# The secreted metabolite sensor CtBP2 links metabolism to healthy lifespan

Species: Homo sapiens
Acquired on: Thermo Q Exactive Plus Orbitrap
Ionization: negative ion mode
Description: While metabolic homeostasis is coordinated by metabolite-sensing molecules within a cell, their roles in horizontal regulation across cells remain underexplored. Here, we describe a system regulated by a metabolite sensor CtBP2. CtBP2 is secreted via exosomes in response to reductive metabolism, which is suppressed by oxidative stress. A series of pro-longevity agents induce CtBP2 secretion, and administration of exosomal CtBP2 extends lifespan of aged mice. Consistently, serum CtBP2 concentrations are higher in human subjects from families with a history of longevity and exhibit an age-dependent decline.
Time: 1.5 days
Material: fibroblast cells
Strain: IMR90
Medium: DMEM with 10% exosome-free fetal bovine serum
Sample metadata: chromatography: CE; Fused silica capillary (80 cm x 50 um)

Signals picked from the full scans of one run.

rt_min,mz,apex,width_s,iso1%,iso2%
8.17,128.035,3.6e5,3,5,-
8.18,192.033,3.4e6,2,6,4
8.18,96.969,6.7e5,5,-,-
8.18,385.074,4.8e5,2,13,-
8.19,290.010,3.6e5,2,-,-
8.20,96.969,6.9e5,2,-,-
8.20,78.959,4.8e5,3,-,-
8.22,96.969,7.4e5,3,-,-
8.22,78.959,5.0e5,2,-,-
8.24,78.959,4.2e5,3,-,-
8.24,78.959,4.9e5,2,-,-
8.30,96.969,5.7e5,3,-,-
8.31,96.969,8.5e5,3,-,-
8.31,78.959,5.2e5,3,-,-
8.36,78.959,5.0e5,5,-,-
8.38,96.970,7.3e5,5,-,-
8.44,96.969,7.7e5,5,-,-
8.46,96.970,6.5e5,3,-,-
8.46,78.959,5.0e5,7,-,-
8.50,132.030,2.7e6,4,-,-
8.56,96.969,7.3e5,8,-,-
8.56,135.030,3.9e5,2,4,2
8.58,78.959,4.5e5,2,-,-
8.61,78.959,4.7e5,3,-,-
8.64,96.970,7.8e5,7,-,-
8.65,78.959,5.0e5,3,0,-
8.70,96.970,8.3e5,6,-,-
8.75,78.959,5.3e5,10,-,-
8.76,96.970,6.8e5,2,-,-
8.76,226.012,4.2e5,4,5,1
8.78,128.035,2.1e6,2,6,-
8.81,78.959,4.9e5,4,-,-
8.83,96.970,8.2e5,5,-,-
8.84,129.056,3.7e5,4,6,1
8.92,78.959,5.1e5,3,0,-
8.94,96.969,7.4e5,4,-,-
8.94,78.959,4.5e5,2,0,-
8.96,96.970,7.6e5,2,-,-
8.96,78.959,4.8e5,2,-,-
8.97,78.959,5.2e5,2,-,-
9.00,78.959,5.0e5,3,-,-
9.01,96.969,8.1e5,5,-,-
9.06,96.970,7.1e5,2,-,-
9.08,78.959,4.9e5,3,-,-
9.09,96.969,7.7e5,4,-,-
9.13,96.970,7.9e5,3,-,-
9.14,78.959,5.1e5,4,-,-
9.19,78.959,5.3e5,5,-,-
9.20,96.969,8.4e5,5,-,-
9.23,78.959,4.7e5,2,-,-
9.25,78.959,5.2e5,2,-,-
9.26,96.970,8.0e5,3,-,-
9.30,96.970,8.5e5,5,-,-
9.32,78.959,5.4e5,6,-,-
9.34,96.970,7.4e5,3,-,-
9.38,78.959,4.4e5,2,-,-
9.39,96.970,8.1e5,4,-,-
9.45,96.969,8.1e5,5,-,-
9.47,96.970,7.4e5,3,-,-
9.50,78.959,5.5e5,4,-,-
9.54,78.959,4.9e5,3,0,-
9.57,78.959,5.5e5,5,-,-
9.58,96.969,8.7e5,7,0,-
9.58,78.959,5.4e5,4,-,-
9.64,78.959,5.5e5,2,-,-
9.66,96.970,8.9e5,8,-,-
9.66,78.959,5.3e5,2,-,-
9.69,78.959,5.3e5,5,-,-
9.76,78.959,4.8e5,2,-,-
9.77,78.959,5.7e5,6,-,-
9.78,96.969,8.6e5,2,-,-
9.79,78.959,5.4e5,2,-,-
9.84,96.969,8.5e5,2,-,-
9.90,89.024,1.4e6,2,-,-
9.92,89.024,3.1e6,2,0,-
9.94,89.024,4.1e6,3,0,-
9.96,89.024,5.5e6,3,3,1
9.97,89.024,7.0e6,2,4,1
9.99,89.024,8.9e6,3,3,-
10.00,426.022,1.8e6,3,11,2
10.00,96.969,9.2e5,13,-,-
10.00,78.959,5.7e5,10,-,-
10.03,78.959,5.6e5,3,-,-
10.04,96.969,8.2e5,4,-,-
10.07,78.959,5.0e5,4,-,-
10.10,96.969,7.8e5,2,-,-
10.11,78.959,4.8e5,2,-,-
10.13,579.027,1.0e6,4,16,4
10.14,289.010,3.8e5,4,6,-
10.15,78.959,5.6e5,4,-,-
10.15,96.969,8.2e5,2,-,-
10.17,78.959,4.7e5,2,-,-
10.20,96.969,8.4e5,5,-,-
10.22,96.969,9.1e5,5,-,-
10.22,78.959,5.3e5,2,-,-
10.24,78.959,5.6e5,3,-,-
10.27,78.959,6.0e5,2,-,-
10.29,96.969,9.0e5,8,-,-
10.29,78.959,5.7e5,4,-,-
10.34,78.959,5.2e5,4,-,-
